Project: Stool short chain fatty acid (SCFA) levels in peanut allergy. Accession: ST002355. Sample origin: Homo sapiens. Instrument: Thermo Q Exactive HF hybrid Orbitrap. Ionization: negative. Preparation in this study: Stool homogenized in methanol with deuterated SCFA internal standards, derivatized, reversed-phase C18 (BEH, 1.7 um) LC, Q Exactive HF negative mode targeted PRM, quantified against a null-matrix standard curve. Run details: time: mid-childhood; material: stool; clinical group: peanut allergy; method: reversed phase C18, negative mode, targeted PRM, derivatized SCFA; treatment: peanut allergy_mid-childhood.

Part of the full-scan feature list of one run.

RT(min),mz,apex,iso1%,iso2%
10.59,226.997,3.3e4,-,-
10.59,495.319,3.8e4,-,-
10.60,372.176,4.5e4,-,-
10.64,170.944,5.9e4,-,-
10.65,284.105,7.8e5,16,1
10.65,262.120,1.9e5,16,-
10.65,347.100,1.2e5,18,-
10.65,320.081,6.4e4,17,33
10.68,261.189,4.6e4,16,-
10.69,170.944,5.6e4,-,-
10.71,208.073,5.3e4,11,-
10.75,250.120,3.0e5,13,-
10.76,170.944,5.5e4,-,-
10.78,197.963,4.4e4,-,-
10.79,216.966,1.5e5,6,33
10.79,199.076,3.9e4,15,-
10.81,170.944,5.5e4,-,-
10.83,170.944,5.5e4,-,-
10.84,226.997,3.4e4,-,-
10.85,236.068,1.8e5,11,-
10.85,193.087,6.5e4,-,-
10.85,170.944,5.5e4,-,-
10.87,170.944,5.3e4,-,-
10.87,324.140,4.6e4,14,-
10.88,278.134,4.0e4,20,-
10.89,447.135,5.4e4,22,-
10.90,170.944,5.5e4,-,-
10.92,170.944,5.1e4,-,-
10.92,243.160,1.0e5,15,-
10.94,335.053,4.4e4,14,-
10.96,206.057,9.6e4,-,-
10.97,170.944,5.5e4,-,-
